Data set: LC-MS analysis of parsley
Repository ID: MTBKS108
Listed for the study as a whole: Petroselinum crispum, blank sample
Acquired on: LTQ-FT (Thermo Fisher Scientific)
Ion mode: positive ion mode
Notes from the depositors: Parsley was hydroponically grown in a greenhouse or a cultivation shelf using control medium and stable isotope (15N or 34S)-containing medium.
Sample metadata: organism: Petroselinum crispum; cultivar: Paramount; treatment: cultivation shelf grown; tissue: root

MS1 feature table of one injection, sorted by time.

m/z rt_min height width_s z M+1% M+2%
1382.1391 87.05 1.4e5 7 - - -
481.1346 87.05 1.2e5 27 - - -
368.5875 87.05 7.6e4 10 - - -
425.2906 87.05 7.0e4 27 - - -
427.1901 87.05 6.4e4 15 - - -
655.4787 87.05 5.7e4 15 - - -
220.4346 87.05 4.7e4 21 - - -
430.3180 87.05 4.0e4 13 - - -
1125.8722 87.07 1.3e5 24 - - -
1105.7276 87.07 1.2e5 10 - - -
483.0724 87.07 1.1e5 28 - - -
266.1900 87.07 1.1e5 11 - - -
368.5908 87.07 1.1e5 17 - - -
325.2272 87.07 1.0e5 10 - - -
896.6433 87.07 1.0e5 25 - - -
955.6808 87.07 1.0e5 19 - - -
659.4283 87.07 6.0e4 21 - - -
559.0163 87.07 5.8e4 18 - - -
834.5541 87.07 5.2e4 24 - - -
632.4089 87.07 5.1e4 8 - - -
485.3192 87.07 4.6e4 25 - - -
842.5220 87.07 4.1e4 7 - - -
560.1766 87.07 3.5e4 14 - - -
882.5828 87.09 1.4e5 22 1 69 -
560.7590 87.09 1.3e5 25 - - -
613.6917 87.09 1.1e5 28 - - -
987.6368 87.09 1.1e5 19 1 67 -
460.7397 87.09 1.1e5 21 - - -
520.3383 87.09 1.0e5 25 - - -
544.3647 87.09 1.0e5 24 - - -
555.3626 87.09 9.6e4 18 1 37 -
690.4963 87.09 9.2e4 27 - - -
957.1255 87.09 8.1e4 28 - - -
1129.4065 87.09 7.3e4 28 - - -
1156.8216 87.09 6.8e4 20 - - -
517.2217 87.09 6.8e4 28 - - -
558.5825 87.09 6.0e4 20 - - -
642.4218 87.09 5.5e4 23 - - -
1101.7342 87.09 5.5e4 18 - - -
849.0656 87.09 5.3e4 22 - - -
998.6028 87.09 5.3e4 10 - - -
842.4389 87.09 5.1e4 24 - - -
520.0877 87.09 4.4e4 20 - - -
798.5333 87.09 4.3e4 15 - - -
809.5617 87.12 1.3e5 18 - - -
518.4638 87.12 1.3e5 25 - - -
502.6417 87.12 1.2e5 24 - - -
520.4638 87.12 1.2e5 28 2 63 -
516.9740 87.12 1.2e5 28 2 66 -
847.0669 87.12 1.2e5 27 - - -
520.3785 87.12 1.2e5 14 3 134 -
450.5055 87.12 1.1e5 27 - - -
425.3027 87.12 9.9e4 27 - - -
671.9644 87.12 9.6e4 25 - - -
471.2681 87.12 9.1e4 11 - - -
516.2323 87.12 9.1e4 27 - - -
483.7218 87.12 8.4e4 27 - - -
1473.0259 87.12 8.4e4 8 - - -
479.8514 87.12 8.1e4 28 - - -
571.3934 87.12 8.1e4 21 - - -
562.5122 87.12 7.8e4 25 - - -
495.2529 87.12 7.6e4 14 - - -
591.3836 87.12 7.5e4 24 - - -
480.7060 87.12 7.5e4 28 - - -
1253.8723 87.12 7.3e4 18 - - -
1118.8707 87.12 6.6e4 28 - - -
481.9937 87.12 6.2e4 20 - - -
900.5932 87.12 6.2e4 22 1 82 -
448.5399 87.12 5.9e4 27 - - -
480.8133 87.12 5.8e4 28 - - -
467.3219 87.12 5.7e4 18 - - -
481.2422 87.12 5.5e4 17 - - -
856.5665 87.12 5.4e4 25 - - -
583.3933 87.12 5.4e4 18 - - -
614.0413 87.12 5.2e4 26 - - -
501.0133 87.12 5.0e4 11 - - -
327.5558 87.12 4.9e4 21 - - -
450.2235 87.12 4.7e4 25 - - -
994.6995 87.12 4.6e4 17 - - -
769.4815 87.12 4.4e4 20 - - -
215.8381 87.12 4.4e4 14 - - -
225.1628 87.12 3.8e4 34 - - -
750.4963 87.12 3.2e4 21 - - -
691.4877 87.14 1.4e5 22 1 63 -
480.4921 87.14 1.2e5 25 - - -
763.5311 87.14 1.2e5 22 - - -
615.7923 87.14 1.2e5 24 - - -
1343.8812 87.14 1.1e5 25 - - -
1353.9965 87.14 1.1e5 24 - - -
460.7556 87.14 9.9e4 7 - - -
932.6639 87.14 9.5e4 18 - - -
425.3146 87.14 9.4e4 7 - - -
615.4035 87.14 7.9e4 18 - - -
387.2319 87.14 7.3e4 15 - - -
516.7266 87.14 7.1e4 25 - - -
521.2178 87.14 6.6e4 24 - - -
1011.6526 87.14 5.9e4 14 - - -
516.4790 87.14 5.8e4 17 - - -
611.3884 87.14 5.8e4 24 - - -
516.8502 87.14 5.7e4 17 - - -
449.3802 87.14 5.6e4 24 - - -
488.3515 87.14 5.5e4 24 - - -
1065.7139 87.14 5.4e4 14 - - -
331.2054 87.14 5.3e4 18 - - -
448.2604 87.14 5.3e4 30 - - -
339.2107 87.14 4.9e4 25 - - -
445.2527 87.14 4.3e4 15 - - -
815.5704 87.14 4.0e4 12 - - -
846.0710 87.16 1.3e5 30 - - -
966.1205 87.16 1.2e5 25 - - -
839.1644 87.16 1.2e5 27 - - -
785.5287 87.16 1.2e5 22 - - -
518.8376 87.16 1.1e5 25 2 47 -
481.7787 87.16 1.1e5 28 - - -
610.5677 87.16 1.1e5 27 - - -
622.4045 87.16 1.1e5 19 1 42 -
960.9596 87.16 1.1e5 19 - - -
517.9662 87.16 1.1e5 25 - - -
518.0905 87.16 1.0e5 24 2 70 -
519.5869 87.16 1.0e5 27 - - -
833.5511 87.16 1.0e5 19 - - -
518.3394 87.16 9.9e4 27 1 53 -
1348.9185 87.16 9.6e4 27 - - -
519.9622 87.16 9.6e4 24 - - -
963.5339 87.16 9.4e4 22 - - -
997.5985 87.16 8.9e4 17 - - -
369.2211 87.16 7.9e4 12 - - -
559.8864 87.16 7.6e4 24 - - -
857.5705 87.16 7.4e4 21 - - -
1155.8175 87.16 7.1e4 22 - - -
845.0768 87.16 7.0e4 21 - - -
611.6052 87.16 6.7e4 28 - - -
563.5401 87.16 6.7e4 25 - - -
840.1440 87.16 6.6e4 31 - - -
518.7131 87.16 6.5e4 28 - - -
933.6530 87.16 6.3e4 20 - - -
1005.6939 87.16 5.9e4 27 1 89 -
452.3313 87.16 5.8e4 14 - - -
954.8834 87.16 5.6e4 17 - - -
1351.4544 87.16 5.5e4 22 - - -
767.5185 87.16 4.9e4 14 - - -
728.5371 87.16 4.7e4 25 - - -
681.5037 87.16 4.6e4 11 - - -
787.5827 87.16 4.6e4 20 - - -
394.9240 87.19 1.3e5 26 - - -
841.1262 87.19 1.3e5 21 - - -
1084.7275 87.19 1.2e5 21 - - -
993.6968 87.19 1.2e5 24 - - -
921.4636 87.19 1.2e5 11 - - -
674.4837 87.19 1.2e5 27 - - -
482.1015 87.19 1.1e5 27 - - -
658.4255 87.19 1.1e5 27 - - -
325.2275 87.19 1.1e5 7 - - -
599.3719 87.19 1.1e5 18 1 51 -
429.3150 87.19 1.1e5 20 - - -
394.9308 87.19 1.1e5 5 - - -
713.4362 87.19 1.1e5 19 1 55 -
990.6983 87.19 9.7e4 24 - - -
825.5517 87.19 9.5e4 8 - - -
225.1638 87.19 9.4e4 27 - - -
561.6341 87.19 9.1e4 27 - - -
750.9873 87.19 8.5e4 30 - - -
518.9624 87.19 8.2e4 28 - - -
751.7718 87.19 8.1e4 30 - - -
204.0363 87.19 8.1e4 10 - - -
797.5303 87.19 7.7e4 12 - - -
837.2120 87.19 7.7e4 28 - - -
670.7115 87.19 7.4e4 25 - - -
1024.7294 87.19 7.4e4 20 - - -
539.5966 87.19 7.3e4 24 - - -
745.5440 87.19 7.1e4 14 - - -
480.1713 87.19 6.9e4 21 - - -
481.5638 87.19 6.8e4 21 - - -
450.7875 87.19 6.7e4 28 - - -
526.3562 87.19 6.7e4 25 - - -
611.9523 87.19 6.6e4 28 - - -
699.5135 87.19 6.4e4 24 - - -
564.7193 87.19 6.3e4 25 - - -
565.6065 87.19 6.2e4 15 - - -
1102.7382 87.19 6.1e4 14 - - -
515.8626 87.19 5.9e4 25 - - -
690.2266 87.19 5.7e4 12 - - -
359.7411 87.19 5.4e4 12 - - -
518.2151 87.19 4.9e4 21 - - -
931.6610 87.21 1.3e5 21 - - -
266.1902 87.21 1.2e5 8 - - -
614.3995 87.21 1.2e5 20 - - -
810.5636 87.21 8.2e4 14 - - -
1252.8718 87.21 7.4e4 18 - - -
864.5707 87.21 5.1e4 17 - - -
970.5920 87.21 5.0e4 18 - - -
302.2112 87.21 3.6e4 28 - - -
842.5266 87.21 3.5e4 15 - - -
1039.7955 87.23 8.4e4 27 1 71 -
748.5291 87.23 6.4e4 22 - - -
710.4765 87.23 6.3e4 24 - - -
815.6367 87.23 6.1e4 28 - - -
671.4608 87.23 5.3e4 25 - - -
764.5514 87.23 5.1e4 24 - - -
359.2369 87.23 4.5e4 12 - - -
